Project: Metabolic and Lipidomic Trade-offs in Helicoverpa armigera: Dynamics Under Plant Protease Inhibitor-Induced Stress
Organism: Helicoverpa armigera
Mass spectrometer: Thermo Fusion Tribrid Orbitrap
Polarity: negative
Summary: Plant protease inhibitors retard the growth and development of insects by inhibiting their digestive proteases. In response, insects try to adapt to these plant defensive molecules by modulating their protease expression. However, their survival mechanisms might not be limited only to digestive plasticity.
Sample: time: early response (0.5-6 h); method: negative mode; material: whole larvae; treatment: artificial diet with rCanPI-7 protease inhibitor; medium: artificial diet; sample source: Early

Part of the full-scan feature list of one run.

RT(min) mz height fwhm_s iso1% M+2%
0.08 472.8329 2.4e5 7 11 9
0.10 326.9028 1.7e5 18 - -
0.48 452.9222 2.1e5 22 8 3
0.51 384.9348 1.9e5 24 9 -
0.51 520.9095 1.7e5 22 - -
0.51 588.8970 1.2e5 21 - -
0.51 248.9601 1.2e5 24 - -
0.54 553.1542 1.2e5 4 - -
0.57 370.9747 5.4e6 5 - -
0.57 347.9956 1.0e6 5 - -
0.57 279.0390 9.6e5 6 10 35
0.57 380.7141 7.0e5 5 - -
0.57 391.1013 3.6e5 6 15 30
0.57 360.7135 3.0e5 8 - -
0.57 377.0855 3.0e5 6 - -
0.57 376.0886 2.7e5 5 - -
0.57 483.0371 2.4e5 6 - -
0.57 549.1678 2.3e5 8 18 -
0.57 563.1834 2.0e5 9 21 -
0.57 306.9686 1.9e5 5 - -
0.57 256.0594 1.8e5 6 - -
0.57 316.7391 1.3e5 6 - -
0.60 349.0699 4.0e6 5 16 32
0.60 441.0057 3.3e6 7 16 -
0.60 357.0564 1.5e6 5 10 -
0.60 387.1147 4.4e5 7 14 2
0.60 417.1045 3.4e5 9 18 -
0.60 362.7138 2.9e5 8 - -
0.60 334.0759 2.4e5 7 - -
0.60 443.0808 1.9e5 5 - -
0.60 267.0738 1.9e5 9 10 -
0.60 402.1338 1.5e5 9 21 -
0.60 341.1091 1.5e5 10 12 -
0.60 521.1521 1.4e5 9 - -
0.60 438.2000 1.2e5 9 19 -
0.60 347.0737 1.1e5 7 - -
0.60 293.0493 1.0e5 9 - -
0.60 355.1254 9.8e4 7 - -
0.63 427.0865 6.7e6 7 19 3
0.63 243.0625 4.7e5 11 9 -
0.63 289.0681 4.7e5 11 10 3
0.63 302.1013 3.0e5 9 - -
0.63 461.1309 2.1e5 11 19 39
0.63 263.0387 1.4e5 7 - -
0.63 362.1194 1.2e5 5 - -
0.63 442.1360 1.2e5 7 - -
0.63 319.0286 1.2e5 7 - -
0.63 389.1319 1.1e5 7 - -
0.63 327.0241 1.0e5 9 - -
0.63 287.0025 1.0e5 7 - -
0.63 491.1415 1.0e5 11 - -
0.63 485.0924 9.7e4 7 - -
0.66 359.0991 2.2e7 11 17 3
0.66 432.1515 7.6e5 9 - -
0.66 329.0881 6.5e5 11 15 -
0.66 459.1628 5.5e5 11 21 31
0.66 264.0284 4.3e5 9 10 7
0.66 443.0604 3.4e5 9 18 -
0.66 313.0933 3.4e5 11 13 -
0.66 418.1361 3.3e5 11 19 -
0.66 287.0443 2.3e5 9 11 -
0.66 318.1173 1.7e5 9 - -
0.66 296.8826 1.6e5 7 - -
0.66 229.0235 1.1e5 7 - -
0.66 266.0885 1.1e5 9 - -
0.66 527.0222 1.1e5 7 - -
0.66 380.8440 9.7e4 7 - -
0.69 403.1250 2.0e6 9 18 3
0.69 478.1726 3.8e5 7 26 -
0.69 444.1881 2.6e5 7 23 -
0.69 421.1370 1.4e5 13 20 -
0.69 375.1312 1.2e5 11 19 -
0.72 393.1770 3.1e5 11 19 -
0.72 481.1356 1.6e5 9 25 -
0.75 514.2847 1.2e6 9 29 4
0.75 343.2126 3.5e5 18 19 -
0.75 449.1305 2.8e5 14 18 7
0.75 335.0774 2.7e5 7 - -
0.75 361.1495 1.5e5 9 18 -
0.75 445.1717 1.1e5 9 - -
0.78 301.0719 6.4e6 9 18 1
0.78 439.2816 3.1e5 16 26 -
0.78 468.1626 2.8e5 11 23 5
0.78 377.1818 2.4e5 9 21 -
0.78 273.1709 2.4e5 13 14 -
0.78 341.1969 1.1e5 14 21 -
0.81 393.2049 2.0e5 9 17 33
0.81 347.2438 1.9e5 9 17 -
0.81 987.5180 1.9e5 11 48 17
0.81 449.2758 1.5e5 13 24 -
0.81 275.9972 1.5e5 11 13 -
0.81 508.2683 1.3e5 11 22 -
0.84 596.3212 1.7e5 11 30 -
0.84 301.2014 1.0e5 16 23 -
0.87 325.2025 6.0e5 16 19 2
0.87 345.2282 5.3e5 14 20 2
0.87 413.1948 2.2e5 11 20 6
0.87 267.0664 1.1e5 9 19 -
0.87 447.1344 1.1e5 11 20 -
0.90 329.2334 1.1e7 12 20 1
